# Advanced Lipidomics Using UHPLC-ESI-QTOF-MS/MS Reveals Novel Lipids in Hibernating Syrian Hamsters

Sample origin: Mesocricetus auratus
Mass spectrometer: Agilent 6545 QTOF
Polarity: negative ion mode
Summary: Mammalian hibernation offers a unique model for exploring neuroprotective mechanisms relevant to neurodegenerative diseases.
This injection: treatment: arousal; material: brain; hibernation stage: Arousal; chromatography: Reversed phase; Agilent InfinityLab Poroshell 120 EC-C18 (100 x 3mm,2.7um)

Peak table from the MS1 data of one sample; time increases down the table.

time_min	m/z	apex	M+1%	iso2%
13.75	364.976	6.8e2	-	-
13.75	838.785	2.3e3	50	-
13.75	1053.884	1.7e3	-	-
13.76	199.096	8.6e2	-	-
13.76	305.055	8.5e2	-	-
13.79	1054.888	1.6e3	37	-
13.79	806.760	7.2e2	-	-
13.80	647.027	3.2e3	-	-
13.80	746.974	7.8e2	-	-
13.80	932.876	1.2e3	77	-
13.80	185.117	8.5e2	-	-
13.80	734.963	7.5e2	-	-
13.81	446.961	8.3e2	-	-
13.81	145.049	6.7e2	-	-
13.83	451.328	8.1e2	-	-
13.84	828.980	8.1e2	-	-
13.84	503.205	7.9e2	-	-
13.84	790.629	7.0e2	-	-
13.85	563.575	1.5e3	44	-
13.85	402.998	1.4e3	-	-
13.85	353.202	1.2e3	-	-
13.85	313.169	8.0e2	-	-
13.85	442.036	7.9e2	-	-
13.86	355.284	1.1e3	-	-
13.87	936.859	1.1e3	55	-
13.88	892.832	1.2e3	-	-
13.89	920.864	1.6e3	54	-
13.89	404.267	6.7e2	-	-
13.90	1066.925	9.1e2	60	-
13.90	648.030	7.3e2	-	-
13.90	298.246	6.7e2	-	-
13.91	567.003	8.4e2	-	-
13.91	893.836	7.2e2	-	-
13.91	842.972	6.7e2	-	-
13.93	832.932	6.8e2	-	-
13.94	305.055	8.7e2	-	-
13.94	288.994	7.7e2	-	-
13.94	242.965	7.1e2	-	-
13.94	446.967	7.0e2	-	-
13.97	808.774	1.9e3	62	-
13.98	801.004	7.0e2	-	-
14.00	591.026	7.7e2	-	-
14.00	890.817	1.1e3	62	-
14.00	745.012	6.7e2	-	-
14.01	820.775	1.1e3	74	-
14.02	138.018	8.0e2	-	-
14.02	207.010	7.1e2	-	-
14.03	297.242	2.2e3	-	-
14.03	513.020	7.8e2	-	-
14.04	418.325	7.7e2	-	-
14.04	187.060	6.7e2	-	-
14.05	171.101	1.8e3	-	-
14.05	709.562	6.9e2	-	-
14.05	567.002	7.6e2	-	-
14.06	523.033	2.6e3	-	-
14.06	266.149	6.7e2	-	-
14.08	788.964	6.9e2	-	-
14.09	933.859	1.5e3	-	-
14.10	446.961	8.9e2	-	-
14.11	934.871	1.4e3	51	-
14.11	566.996	6.9e2	-	-
14.11	385.008	6.9e2	-	-
14.12	341.197	1.0e3	-	-
14.12	169.086	8.1e2	-	-
14.12	383.351	6.8e2	-	-
14.13	132.922	2.9e3	-	-
14.13	786.991	7.4e2	-	-
14.14	577.591	9.6e2	-	-
14.14	950.874	9.5e2	-	-
14.14	906.849	8.1e2	81	-
14.14	117.018	6.9e2	-	-
14.16	353.201	1.3e3	-	-
14.16	221.153	6.7e2	-	-
14.17	403.263	1.8e3	-	-
14.17	790.946	7.0e2	-	-
14.19	475.405	9.1e2	-	-
14.19	282.954	7.5e2	-	-
14.20	194.081	9.1e2	-	-
14.20	445.254	7.5e2	-	-
14.20	225.993	7.4e2	-	-
14.20	181.991	7.0e2	-	-
14.20	201.112	6.7e2	-	-
14.21	818.949	7.8e2	-	-
14.21	207.010	7.0e2	-	-
14.22	567.004	7.4e2	-	-
14.23	822.790	2.2e3	54	20
14.23	700.480	8.8e2	-	-
14.23	918.849	7.0e2	-	-
14.24	563.026	7.2e2	-	-
14.24	1132.866	6.7e2	91	-
14.24	591.607	6.7e2	-	-
14.25	232.169	1.2e3	-	-
14.25	340.329	8.9e2	-	-
14.25	866.817	8.4e2	54	-
14.27	746.976	8.4e2	-	-
14.27	653.195	6.9e2	-	-
14.28	940.955	1.1e3	-	-
14.28	305.056	9.4e2	-	-
14.29	309.172	2.0e3	-	-
14.29	341.195	9.4e2	-	-
14.29	138.018	8.5e2	-	-
14.33	790.947	7.1e2	-	-
14.34	157.122	1.3e3	-	-
14.34	949.898	7.6e2	-	-
14.34	801.000	6.9e2	-	-
14.34	605.021	1.4e3	-	-
14.34	676.995	7.6e2	-	-
14.35	567.007	7.6e2	-	-
14.35	446.974	7.1e2	-	-
14.35	241.179	7.1e2	-	-
14.36	948.895	1.0e3	-	-
14.36	446.963	8.3e2	-	-
14.37	1025.043	8.7e2	-	-
14.38	858.948	7.0e2	-	-
14.39	964.890	1.2e3	61	-
14.39	788.966	7.2e2	-	-
14.39	920.864	1.3e3	62	-
14.39	1135.885	7.2e2	-	-
14.39	397.225	6.8e2	-	-
14.40	498.992	7.9e2	-	-
14.42	482.297	1.2e3	-	-
14.43	383.351	6.9e2	-	-
14.44	1134.882	1.1e3	-	-
14.44	373.201	9.5e2	-	-
14.44	745.011	7.6e2	-	-
14.44	255.195	6.8e2	-	-
14.45	354.344	7.2e2	-	-
14.46	237.080	1.0e3	-	-
14.47	120.923	8.5e2	-	-
14.49	225.994	7.7e2	-	-
14.50	836.806	9.2e2	77	-
14.51	430.016	9.8e2	-	-
14.52	715.019	1.6e3	-	-
14.52	341.199	9.6e2	-	-
14.54	591.023	8.4e2	-	-
14.54	313.166	1.2e3	-	-
14.55	312.171	3.2e3	-	-
14.56	848.806	7.7e2	-	-
14.56	910.993	7.4e2	-	-
14.57	482.297	1.1e3	-	-
14.59	266.149	8.2e2	-	-
14.59	305.056	8.7e2	-	-
14.59	914.949	7.0e2	-	-
14.60	306.025	1.7e3	-	-
14.60	157.086	7.3e2	-	-
14.62	341.198	1.1e3	-	-
14.62	221.153	7.8e2	-	-
14.62	652.971	7.6e2	-	-
14.63	440.381	7.9e2	-	-
14.64	298.155	1.1e3	-	-
14.65	934.879	9.1e2	61	-
14.65	962.905	7.4e2	80	-
14.66	269.211	1.9e3	-	-
14.66	1051.944	8.6e2	-	-
14.66	567.001	8.5e2	-	-
14.66	446.978	6.9e2	-	-
14.67	446.963	9.4e2	-	-
14.67	552.029	8.7e2	-	-
14.67	180.015	7.6e2	-	-
14.69	842.962	7.3e2	-	-
14.69	936.998	6.8e2	-	-
14.69	978.906	8.9e2	-	-
14.70	509.020	1.3e3	-	-
14.71	382.376	7.6e2	-	-
14.74	427.017	2.6e3	-	-
14.74	801.002	6.9e2	-	-
14.77	353.202	1.2e3	-	-
14.77	482.316	1.1e3	-	-
14.77	471.032	9.0e2	-	-
14.79	605.022	1.5e3	-	-
14.79	465.466	7.9e2	-	-
14.79	1160.901	7.4e2	93	-
14.80	850.821	8.7e2	-	-
14.81	482.297	8.6e2	-	-
14.81	418.325	6.7e2	-	-
14.82	870.967	7.0e2	-	-
14.83	127.075	7.8e2	-	-
14.84	242.175	1.2e3	-	-
14.84	832.931	6.7e2	-	-
14.84	364.977	6.7e2	-	-
14.88	482.319	1.1e3	-	-
14.89	270.251	8.9e2	-	-
14.89	734.963	8.6e2	-	-
14.89	199.005	8.4e2	-	-
14.91	271.226	1.2e3	-	-
14.93	773.005	1.1e3	-	-
14.93	341.268	1.0e3	-	-
14.94	976.926	8.2e2	54	-
14.94	418.325	7.2e2	-	-
14.94	842.963	7.1e2	-	-
14.94	321.210	7.1e2	-	-
14.94	116.972	4.4e3	-	-
14.94	729.026	1.9e3	-	-
14.94	482.318	1.3e3	-	-
14.94	489.189	9.7e2	-	-
14.95	413.038	1.5e3	-	-
14.95	701.033	9.7e2	-	-
14.95	118.040	8.3e2	-	-
14.95	451.328	7.4e2	-	-
14.96	948.895	1.2e3	69	-
